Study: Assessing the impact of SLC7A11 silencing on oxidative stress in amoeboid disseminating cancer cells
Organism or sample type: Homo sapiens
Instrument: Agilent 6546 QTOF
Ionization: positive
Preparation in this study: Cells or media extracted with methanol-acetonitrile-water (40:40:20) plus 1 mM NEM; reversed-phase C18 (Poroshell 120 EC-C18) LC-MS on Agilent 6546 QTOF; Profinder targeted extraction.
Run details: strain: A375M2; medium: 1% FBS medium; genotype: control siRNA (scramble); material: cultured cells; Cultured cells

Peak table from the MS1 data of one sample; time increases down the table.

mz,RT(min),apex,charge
1302.408,12.46,1.1e4,2
854.193,12.46,1.1e4,-
1159.698,12.46,1.1e4,1
1286.032,12.46,1.0e4,-
1143.251,12.46,1.0e4,-
305.109,12.46,1.0e4,-
1322.034,12.46,1.0e4,-
1282.409,12.46,1.0e4,2
1044.032,12.46,1.0e4,2
1026.229,12.46,1.0e4,2
1157.930,12.46,1.0e4,3
947.475,12.46,1.0e4,-
1136.077,12.46,1.0e4,-
1485.892,12.46,1.0e4,-
1040.530,12.46,9.9e3,-
1463.601,12.46,9.9e3,-
1488.597,12.46,9.7e3,-
1485.764,12.46,9.7e3,-
1157.690,12.46,9.2e3,3
1181.686,12.46,9.2e3,-
930.120,12.46,9.1e3,-
1163.027,12.46,9.1e3,-
1155.143,12.46,9.1e3,3
1485.343,12.46,9.0e3,-
945.390,12.46,9.0e3,-
1326.772,12.46,9.0e3,-
853.946,12.46,9.0e3,3
1162.913,12.46,8.9e3,-
1491.028,12.46,8.9e3,-
1026.021,12.46,8.8e3,-
1324.651,12.46,8.8e3,-
1184.130,12.46,8.8e3,-
1164.464,12.46,8.7e3,-
1175.471,12.46,8.7e3,-
1488.453,12.46,8.7e3,-
1177.576,12.46,8.6e3,-
1175.242,12.46,8.5e3,-
1184.350,12.46,8.4e3,-
1182.568,12.46,8.1e3,-
945.836,12.46,8.1e3,-
1307.518,12.46,7.9e3,-
1028.827,12.46,7.7e3,-
1057.724,12.46,7.6e3,-
1510.597,12.46,7.5e3,-
1059.719,12.46,7.3e3,-
1029.029,12.46,7.2e3,-
1326.390,12.46,7.0e3,-
1491.455,12.46,6.8e3,-
1139.913,12.46,6.6e3,3
1299.783,12.47,2.8e4,-
1460.185,12.47,2.6e4,-
1136.592,12.47,2.4e4,-
1155.367,12.47,2.2e4,3
1040.030,12.47,2.0e4,-
1138.811,12.47,1.7e4,-
1299.532,12.47,1.7e4,2
1282.659,12.47,1.6e4,1
1300.283,12.47,1.5e4,-
1302.530,12.47,1.4e4,-
1460.211,12.47,1.3e4,-
931.941,12.47,1.3e4,1
1026.428,12.47,1.3e4,2
1044.022,12.47,1.2e4,2
1299.548,12.47,1.2e4,2
1460.901,12.47,1.2e4,-
1142.586,12.47,1.2e4,1
1043.829,12.47,1.1e4,2
1283.297,12.47,1.0e4,-
1305.266,12.47,9.5e3,-
1046.120,12.47,9.5e3,-
1302.789,12.47,9.3e3,-
1321.650,12.47,9.3e3,2
1160.041,12.47,9.2e3,-
1485.625,12.47,8.7e3,-
1321.766,12.47,8.3e3,-
1463.620,12.47,8.2e3,-
949.658,12.47,8.1e3,-
1162.025,12.47,8.1e3,3
1029.229,12.47,7.9e3,-
1162.799,12.47,7.9e3,-
1044.225,12.47,7.8e3,-
1280.157,12.47,7.8e3,-
1136.204,12.47,7.5e3,2
949.111,12.47,7.5e3,-
1174.803,12.47,7.3e3,3
1138.040,12.47,7.1e3,-
1141.372,12.47,7.0e3,-
226.250,12.49,2.6e4,-
1040.129,12.49,2.3e4,-
1460.487,12.49,2.0e4,-
1039.926,12.49,1.7e4,2
1138.715,12.49,1.5e4,-
1135.481,12.49,1.3e4,-
1155.908,12.49,1.2e4,-
1160.466,12.49,1.2e4,-
1026.635,12.49,1.1e4,2
1160.479,12.49,1.0e4,-
1321.899,12.49,9.9e3,-
854.028,12.49,9.8e3,-
1307.402,12.49,8.5e3,-
